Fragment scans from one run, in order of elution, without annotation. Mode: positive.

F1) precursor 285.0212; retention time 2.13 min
(90.082 7); (92.048 33); (108.044 14); (150.957 8); (156.012 100); (157.011 8); (158.009 8); (235.984 10); (239.022 8); (285.018 53)

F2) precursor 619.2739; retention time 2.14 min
(321.133 100); (322.135 15)

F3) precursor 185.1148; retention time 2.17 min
(116.067 8); (140.982 10); (142.997 9); (154.057 8); (161.958 8); (163.112 21); (164.118 20); (173.031 11); (181.117 12); (185.113 100)

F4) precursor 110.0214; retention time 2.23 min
(87.004 100); (90.904 6); (96.010 42); (97.010 11); (99.013 41); (100.014 14); (110.021 21)

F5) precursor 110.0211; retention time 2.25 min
(78.001 8); (86.006 7); (87.005 100); (88.007 16); (95.014 5); (96.010 19); (98.017 7); (98.118 5); (103.899 11)

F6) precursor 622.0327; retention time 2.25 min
(247.930 9); (274.928 8); (329.975 6); (352.956 6); (409.398 6); (475.997 9); (540.009 11); (550.448 8); (560.977 7); (622.027 100)

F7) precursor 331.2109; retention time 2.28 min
(95.088 2); (125.090 2); (149.061 6); (233.742 3); (239.094 3); (265.111 3); (283.154 3); (329.165 8); (329.195 14); (331.210 100)

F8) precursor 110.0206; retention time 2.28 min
(87.005 83); (92.896 6); (95.011 16); (95.933 8); (96.011 100); (99.015 10); (108.020 18); (110.022 4)

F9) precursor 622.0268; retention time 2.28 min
(191.964 6); (246.921 14); (247.942 7); (413.922 6); (430.941 6); (522.227 6); (531.719 6); (558.016 5); (579.195 6); (622.033 100)

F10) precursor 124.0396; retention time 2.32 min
(115.946 5); (124.039 100)

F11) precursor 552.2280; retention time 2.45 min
(133.971 23); (207.060 14); (356.139 11); (363.217 12); (526.512 13); (526.956 11); (526.992 34); (527.490 17); (550.347 37); (552.233 100)

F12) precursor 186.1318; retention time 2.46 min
(75.027 9); (117.979 7); (135.934 7); (144.987 9); (159.971 12); (161.969 24); (162.010 8); (163.117 100); (181.125 50); (184.082 9)

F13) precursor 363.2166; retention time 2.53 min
(124.087 16); (159.120 28); (161.096 15); (173.142 13); (175.129 15); (201.095 17); (222.134 13); (240.145 12); (310.189 21); (363.220 100)

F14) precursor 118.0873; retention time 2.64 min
(117.902 6); (117.994 6); (118.086 100); (118.123 12)

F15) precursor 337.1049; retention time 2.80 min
(121.101 9); (136.006 12); (193.040 15); (227.025 14); (261.095 17); (295.199 11); (299.176 13); (309.038 10); (322.216 12); (337.104 100)

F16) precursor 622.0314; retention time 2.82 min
(214.957 8); (285.954 8); (393.961 9); (414.115 8); (455.981 9); (457.076 8); (540.004 17); (558.011 9); (605.315 10); (622.025 100)

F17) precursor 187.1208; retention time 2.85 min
(124.977 10); (136.953 7); (141.985 7); (146.964 7); (151.047 8); (163.114 8); (165.012 10); (181.011 7); (181.951 13); (187.121 100)

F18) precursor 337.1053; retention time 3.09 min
(81.071 13); (166.027 14); (266.935 15); (283.078 14); (289.895 13); (299.141 16); (309.060 13); (317.940 16); (335.220 50); (337.100 100)

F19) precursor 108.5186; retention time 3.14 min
(86.994 10); (95.014 15); (96.011 14); (98.513 100); (98.563 6); (98.629 5); (108.521 27)

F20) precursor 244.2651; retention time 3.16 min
(98.973 4); (137.024 6); (166.170 5); (213.007 4); (226.252 9); (232.927 4); (241.834 2); (244.267 100)

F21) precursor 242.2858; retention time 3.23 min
(91.055 10); (113.964 13); (177.005 8); (196.946 10); (217.038 12); (220.025 13); (222.990 14); (231.071 9); (239.124 14); (242.289 100)

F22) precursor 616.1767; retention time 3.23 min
(419.382 4); (491.041 5); (496.161 11); (497.144 12); (498.158 23); (499.147 15); (557.168 39); (558.166 27); (614.180 6); (616.179 100)

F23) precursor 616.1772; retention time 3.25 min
(497.154 6); (498.149 20); (499.149 13); (514.120 5); (555.171 6); (557.093 7); (557.163 36); (557.362 4); (558.164 24); (616.178 100)

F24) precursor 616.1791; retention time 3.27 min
(395.029 6); (483.126 6); (498.155 31); (499.170 6); (530.992 5); (557.166 41); (558.163 18); (559.164 6); (614.174 10); (616.173 100)

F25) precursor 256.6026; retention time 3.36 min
(107.086 19); (135.079 100); (136.083 15); (138.059 15); (160.046 15); (169.052 31); (175.965 16); (178.206 17); (209.030 16); (245.090 21)

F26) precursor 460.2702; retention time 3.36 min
(119.086 100); (129.058 9); (135.084 39); (136.085 6); (166.044 6); (281.138 25); (415.216 91); (416.213 9); (441.337 9); (460.271 62)

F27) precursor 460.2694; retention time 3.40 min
(81.069 11); (103.040 10); (119.087 100); (135.081 29); (154.943 11); (301.141 12); (375.191 11); (401.016 16); (415.216 18); (460.264 25)

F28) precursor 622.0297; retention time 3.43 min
(212.093 8); (246.914 9); (258.922 9); (295.961 15); (332.950 10); (359.263 10); (367.657 9); (408.961 8); (540.012 9); (622.031 100)

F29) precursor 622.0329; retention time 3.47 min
(119.094 15); (153.105 16); (289.945 27); (291.950 15); (449.034 20); (453.854 15); (476.993 16); (477.985 15); (540.023 23); (622.036 100)

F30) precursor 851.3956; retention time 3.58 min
(437.192 100); (438.198 26); (675.977 4); (808.005 27); (808.996 5)

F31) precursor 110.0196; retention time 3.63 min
(78.000 23); (87.005 72); (96.011 100); (97.006 19); (98.015 34); (99.005 13); (106.016 58); (110.021 15)

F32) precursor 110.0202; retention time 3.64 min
(87.004 95); (87.993 22); (88.026 43); (91.009 16); (96.010 100); (97.030 18); (97.967 17); (98.013 13); (99.011 15); (100.027 16)

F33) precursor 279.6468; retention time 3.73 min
(86.102 28); (118.023 23); (123.122 16); (124.999 51); (184.073 100); (209.975 15); (225.954 19); (240.099 71); (250.964 18); (263.238 16)

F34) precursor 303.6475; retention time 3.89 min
(82.942 19); (91.053 19); (104.105 84); (113.065 22); (119.080 21); (136.929 18); (184.074 100); (185.033 20); (224.099 21); (254.991 36)

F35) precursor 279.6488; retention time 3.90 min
(95.083 53); (97.100 56); (109.104 56); (123.117 53); (133.065 100); (179.147 68); (184.075 53); (250.100 67); (263.234 70); (274.017 60)

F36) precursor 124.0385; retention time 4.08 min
(90.947 6); (124.040 100)

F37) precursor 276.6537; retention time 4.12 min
(167.025 74); (180.958 100); (214.941 56); (230.954 69); (235.012 54); (237.987 72); (244.016 54); (258.038 59); (261.215 54); (267.912 85)

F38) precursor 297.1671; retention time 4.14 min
(123.119 38); (156.136 37); (184.080 76); (196.927 38); (239.236 97); (254.005 38); (256.003 100); (256.980 37); (274.016 48); (286.171 38)

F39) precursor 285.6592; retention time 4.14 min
(81.069 20); (85.104 18); (104.109 34); (112.996 31); (163.011 20); (167.047 40); (184.073 100); (228.973 36); (276.888 20); (277.157 69)

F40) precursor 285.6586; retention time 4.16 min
(131.005 25); (160.002 31); (163.087 25); (167.043 27); (184.072 68); (226.022 26); (232.891 26); (259.175 28); (277.160 100); (282.266 27)

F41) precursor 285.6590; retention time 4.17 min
(124.990 30); (173.010 30); (180.960 28); (184.073 100); (202.960 40); (224.987 38); (226.221 28); (244.034 30); (273.039 51); (277.163 75)

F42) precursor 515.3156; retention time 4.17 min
(104.107 59); (154.942 7); (162.945 9); (180.958 7); (313.279 30); (459.248 90); (460.261 11); (478.328 12); (486.283 10); (515.311 100)

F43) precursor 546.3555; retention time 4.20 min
(104.109 26); (184.075 41); (199.039 8); (202.965 9); (240.104 8); (292.017 8); (354.865 7); (363.291 7); (544.336 15); (546.362 100)

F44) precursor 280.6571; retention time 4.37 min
(86.094 43); (136.929 52); (158.045 47); (172.958 58); (177.000 52); (180.971 46); (184.074 100); (210.921 48); (210.979 38); (278.976 37)

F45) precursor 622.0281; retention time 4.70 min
(182.976 10); (208.932 10); (214.931 9); (252.931 16); (279.095 9); (295.933 9); (367.199 10); (412.767 14); (540.006 16); (622.029 100)

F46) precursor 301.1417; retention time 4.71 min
(107.075 9); (133.930 8); (151.141 8); (155.005 8); (176.900 8); (255.252 10); (284.799 9); (295.907 9); (299.251 8); (301.144 100)

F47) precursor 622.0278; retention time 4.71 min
(169.006 11); (196.964 11); (312.960 13); (333.005 13); (413.996 11); (455.982 20); (512.479 14); (539.999 13); (558.798 11); (622.025 100)

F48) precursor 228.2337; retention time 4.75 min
(88.076 8); (116.004 9); (119.977 17); (163.003 10); (176.938 10); (188.971 12); (204.975 12); (217.071 8); (225.966 10); (228.233 100)

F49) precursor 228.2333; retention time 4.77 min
(115.037 9); (116.942 10); (146.962 12); (163.971 12); (181.013 10); (181.119 11); (186.016 17); (204.997 10); (210.129 10); (228.232 100)

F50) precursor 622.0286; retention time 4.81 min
(287.951 22); (384.887 9); (398.978 12); (478.005 10); (494.835 10); (495.958 9); (541.004 10); (619.374 12); (620.357 14); (622.030 100)

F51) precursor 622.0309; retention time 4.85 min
(184.088 9); (334.058 7); (393.975 8); (456.437 7); (472.231 9); (477.995 18); (540.002 9); (558.001 8); (595.540 9); (622.034 100)

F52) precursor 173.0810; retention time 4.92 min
(92.907 13); (115.960 20); (133.933 20); (147.002 11); (148.953 13); (148.976 12); (150.013 100); (151.939 40); (153.063 17); (156.808 11)

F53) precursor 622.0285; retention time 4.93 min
(120.021 12); (245.016 11); (373.986 10); (393.975 14); (410.469 10); (424.881 10); (510.552 13); (529.956 10); (558.046 19); (622.029 100)

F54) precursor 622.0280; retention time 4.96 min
(184.077 21); (246.925 13); (271.945 11); (312.970 13); (411.981 12); (429.082 10); (491.425 10); (539.997 11); (620.380 13); (622.026 100)

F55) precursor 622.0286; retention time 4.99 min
(184.070 20); (248.917 7); (331.950 7); (393.965 10); (401.018 5); (479.018 6); (549.598 6); (552.814 6); (562.374 5); (622.027 100)

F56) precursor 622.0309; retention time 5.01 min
(194.907 8); (290.937 8); (413.971 10); (440.045 7); (516.142 10); (540.007 9); (540.796 11); (569.515 7); (620.387 13); (622.031 100)

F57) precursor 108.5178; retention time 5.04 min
(87.001 5); (96.009 18); (97.515 39); (98.026 7); (98.513 100); (99.658 7); (100.517 22); (106.520 10); (108.519 29)

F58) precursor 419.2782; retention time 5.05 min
(115.863 7); (121.065 7); (176.029 6); (250.943 6); (265.989 7); (293.917 9); (309.070 6); (367.199 8); (385.205 7); (419.279 100)

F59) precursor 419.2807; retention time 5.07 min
(140.069 10); (290.678 12); (296.915 9); (307.931 7); (333.170 7); (349.223 7); (367.189 15); (383.912 7); (417.266 11); (419.277 100)

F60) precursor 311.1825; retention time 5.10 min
(131.003 62); (137.136 100); (184.074 96); (243.951 64); (249.256 62); (274.011 90); (282.170 64); (283.921 72); (291.170 90); (309.142 86)

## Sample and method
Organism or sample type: Mus musculus
MS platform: Bruker impact HD (Q-TOF)
Preparation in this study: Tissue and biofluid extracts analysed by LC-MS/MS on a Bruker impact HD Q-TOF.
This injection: time: embryonic day 17.5; material: serum; treatment: poly(I:C) (maternal immune stimulation)
Data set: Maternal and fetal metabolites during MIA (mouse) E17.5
